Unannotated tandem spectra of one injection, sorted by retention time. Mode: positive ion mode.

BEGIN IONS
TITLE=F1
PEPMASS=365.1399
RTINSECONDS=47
365.1367 100
339.2209 3
363.2328 3
243.0844 3
355.1937 2
357.2365 2
328.1506 2
309.0434 2
339.1964 2
340.2274 2
357.2221 1
363.2840 1
END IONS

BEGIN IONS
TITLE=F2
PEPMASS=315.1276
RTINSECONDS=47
149.0596 100
150.0622 26
105.0348 12
149.0177 10
306.9510 6
151.0627 3
181.1241 3
292.8594 3
END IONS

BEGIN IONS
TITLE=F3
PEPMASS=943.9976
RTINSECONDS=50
943.9992 100
424.3829 11
319.9362 10
698.9659 9
769.9466 9
544.7460 8
445.9721 7
701.1531 7
331.0495 6
658.9676 6
368.4170 6
870.8840 6
677.7015 5
813.5435 5
855.9835 4
939.7483 3
694.8044 3
776.9808 3
901.2479 3
338.0807 3
566.9041 2
END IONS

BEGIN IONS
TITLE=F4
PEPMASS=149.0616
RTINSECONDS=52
149.0613 100
105.0395 10
121.9820 9
END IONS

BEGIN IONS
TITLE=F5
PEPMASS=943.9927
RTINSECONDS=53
943.9912 100
481.8452 12
574.8691 7
595.4933 7
319.9264 7
422.8265 7
940.9576 7
451.4857 6
617.1013 6
322.0411 6
901.9713 6
789.9397 6
267.0084 5
658.9816 5
337.1007 5
790.9200 5
414.4712 5
806.1440 5
928.0538 5
902.0563 4
490.0526 4
545.9619 4
635.3455 4
733.9218 3
784.7712 3
790.0029 3
769.9582 3
431.4735 3
END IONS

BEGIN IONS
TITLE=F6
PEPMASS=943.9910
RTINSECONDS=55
943.9968 100
628.3048 7
424.4273 7
480.4923 7
257.9471 7
547.6353 6
317.8884 5
664.2997 5
901.9806 4
400.0882 4
586.2615 4
941.0345 4
902.0336 4
764.5474 3
337.1079 3
871.8065 3
934.8302 3
933.3406 3
475.1162 2
889.9191 2
330.1004 2
END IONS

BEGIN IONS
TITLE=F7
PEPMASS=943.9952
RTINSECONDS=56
943.9983 100
432.0324 8
424.4830 7
470.8776 7
664.9887 6
623.0066 5
780.9458 5
489.9273 4
277.9154 4
339.2278 4
543.9615 4
769.9186 4
317.9294 3
659.9327 3
901.9271 3
576.9186 3
639.0470 3
940.2971 3
901.8033 3
929.7427 3
399.0854 2
END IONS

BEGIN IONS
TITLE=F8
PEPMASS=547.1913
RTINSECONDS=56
337.1050 100
338.1119 24
233.0836 20
339.1114 9
336.9675 5
402.1609 4
241.2132 4
317.8089 3
362.9361 3
451.0864 3
300.2080 2
338.0481 2
347.0162 2
182.9758 2
263.0536 2
339.2171 2
413.9548 2
251.1040 2
378.1487 2
545.2529 2
END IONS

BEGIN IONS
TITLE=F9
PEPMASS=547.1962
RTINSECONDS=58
337.1062 100
338.1038 21
233.0764 15
337.0175 9
226.9794 5
338.0607 5
339.1130 3
298.9039 3
253.1524 3
267.1286 2
365.0800 2
325.0735 2
459.1942 2
265.9504 2
366.1432 2
337.2055 2
END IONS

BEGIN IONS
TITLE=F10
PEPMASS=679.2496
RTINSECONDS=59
365.1377 100
337.1052 49
366.1376 17
338.1114 15
339.1036 6
366.0736 5
365.0349 3
364.9775 2
512.1364 2
END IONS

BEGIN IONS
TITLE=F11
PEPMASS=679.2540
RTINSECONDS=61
365.1379 100
337.1113 37
366.1385 16
365.0613 7
338.1101 7
367.1450 5
365.0327 4
366.0900 3
338.0631 3
365.0070 3
511.3371 2
363.2449 2
END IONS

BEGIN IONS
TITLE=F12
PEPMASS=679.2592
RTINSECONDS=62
365.1337 100
337.1014 51
366.1393 22
338.1129 17
337.0494 14
338.0347 3
367.1407 3
339.0993 2
467.0940 2
243.0942 2
END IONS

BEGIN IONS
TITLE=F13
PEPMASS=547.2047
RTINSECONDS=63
337.1070 100
338.1075 23
233.0841 12
337.0210 10
233.0607 8
283.0220 6
339.1181 4
205.0329 4
234.0682 4
371.0832 3
338.0069 3
338.0437 3
366.1240 3
366.1076 3
365.1200 3
284.0516 2
337.2027 2
334.8271 2
331.2031 2
END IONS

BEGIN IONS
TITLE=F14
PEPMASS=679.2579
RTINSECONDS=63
365.1377 100
337.1055 42
366.1447 16
338.1077 13
338.0802 5
367.1593 3
367.1383 3
339.1060 3
404.8711 3
368.1485 3
366.0803 2
344.1094 2
365.0331 2
507.9760 2
195.0748 2
338.0432 2
348.1872 2
392.0840 2
END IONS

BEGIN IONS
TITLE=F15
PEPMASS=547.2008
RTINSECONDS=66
337.1047 100
338.1084 24
233.0805 16
530.1815 4
336.9546 3
233.1226 3
526.9513 3
234.0867 3
447.2834 3
339.1259 3
311.0577 3
431.0988 3
337.0186 3
378.0896 2
234.0294 2
405.1616 2
273.0191 2
270.3117 2
338.0465 2
357.0685 2
END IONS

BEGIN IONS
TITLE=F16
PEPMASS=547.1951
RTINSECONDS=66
337.1062 100
338.1105 20
233.0739 14
337.0380 12
233.0335 12
338.0614 9
339.1211 6
338.0188 4
245.1825 4
234.0523 3
266.9294 3
314.8984 3
500.8294 3
513.1481 3
295.0823 3
267.9357 2
287.1037 2
491.0562 2
END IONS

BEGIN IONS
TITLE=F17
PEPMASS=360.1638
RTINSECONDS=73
163.0777 100
343.1473 20
164.0755 17
177.0101 16
339.2354 15
323.1885 14
352.9021 13
124.0746 11
106.0415 9
265.2326 8
107.9357 6
331.1682 5
END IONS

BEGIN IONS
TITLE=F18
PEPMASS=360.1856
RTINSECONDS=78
163.0762 100
105.0347 41
164.0846 37
163.0485 35
343.1488 30
164.0679 22
278.1151 12
237.1170 11
263.2242 10
289.9377 9
310.1122 8
105.1072 5
END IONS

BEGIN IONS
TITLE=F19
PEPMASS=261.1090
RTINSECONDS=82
261.1099 100
202.0507 17
END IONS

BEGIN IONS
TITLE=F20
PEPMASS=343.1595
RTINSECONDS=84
163.0764 100
105.0359 21
164.0741 11
163.0387 10
162.8278 5
105.0211 5
283.0169 5
285.2348 4
281.1757 4
341.0487 4
239.0735 3
279.9076 3
331.1558 2
END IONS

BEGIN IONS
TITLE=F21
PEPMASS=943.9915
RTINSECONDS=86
943.9911 100
769.9078 7
509.2371 6
558.5421 6
790.0339 6
756.4703 6
456.9147 5
325.0075 5
547.3902 5
902.9926 5
940.9030 4
451.9592 4
563.9742 4
922.0287 4
901.9893 4
267.1688 3
515.7061 3
650.1562 2
940.3975 2
569.5820 2
677.9756 2
337.1108 2
812.2673 2
END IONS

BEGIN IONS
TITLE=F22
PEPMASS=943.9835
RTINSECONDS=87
943.9937 100
480.4801 9
677.9121 6
665.0318 6
902.0262 5
750.7869 4
413.9468 4
941.9844 4
789.9470 3
901.9361 3
633.3127 3
882.5669 3
565.9464 3
368.4379 3
539.7296 3
214.1692 3
377.7566 2
902.9843 2
637.1457 2
847.9424 2
508.7397 1
END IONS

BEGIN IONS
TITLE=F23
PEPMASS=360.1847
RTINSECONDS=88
163.0740 100
123.1229 12
164.0827 11
319.2005 8
187.0724 7
106.0319 7
179.0515 7
105.0311 7
353.1904 6
225.7814 6
339.2167 6
265.2383 5
END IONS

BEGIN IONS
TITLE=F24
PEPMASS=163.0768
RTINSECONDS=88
163.0759 100
105.0352 17
END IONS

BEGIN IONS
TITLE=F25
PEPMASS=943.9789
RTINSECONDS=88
480.4865 100
287.9984 55
482.4136 52
233.0736 45
678.9911 38
636.1978 35
321.9428 34
454.9195 33
553.0264 33
677.9320 33
377.8771 31
458.6917 31
545.8715 30
797.1667 29
565.9328 29
941.5892 29
706.8501 28
741.6552 28
790.0346 26
523.9365 24
660.1629 20
501.9196 20
566.9658 20
902.0280 18
END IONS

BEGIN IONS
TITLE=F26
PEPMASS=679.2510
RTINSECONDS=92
365.1377 100
337.1052 63
366.1404 40
338.1091 15
365.0603 9
337.0168 4
367.1324 3
339.1059 3
164.0774 2
338.0601 2
END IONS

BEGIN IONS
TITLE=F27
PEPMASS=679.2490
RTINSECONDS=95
365.1352 100
337.1051 54
366.1361 22
338.1151 7
367.1173 3
366.0625 2
END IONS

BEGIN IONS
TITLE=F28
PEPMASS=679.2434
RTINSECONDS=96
365.1398 100
337.1066 62
366.1425 34
338.1104 17
365.0480 5
367.1386 3
217.0847 2
337.1928 2
340.1192 2
END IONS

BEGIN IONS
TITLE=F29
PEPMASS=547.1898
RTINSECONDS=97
337.1077 100
233.0795 17
338.1066 13
337.0238 3
340.3421 3
133.9673 3
166.9391 3
365.0952 3
365.1225 2
360.7437 2
508.9633 2
340.1096 2
233.0399 2
283.0289 2
END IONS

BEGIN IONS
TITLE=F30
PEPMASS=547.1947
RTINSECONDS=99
337.1021 100
338.1127 34
233.0841 18
339.1057 8
527.0027 7
337.0181 7
338.0697 6
233.0001 4
229.9161 4
239.0068 3
188.9824 3
371.0934 3
365.1131 3
365.1467 3
509.3046 3
289.8746 3
337.2101 3
348.1072 3
234.0790 2
545.3002 2
319.0495 2
336.9268 2
END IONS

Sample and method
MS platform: maXis
Method: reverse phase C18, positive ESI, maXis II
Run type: blank
Study: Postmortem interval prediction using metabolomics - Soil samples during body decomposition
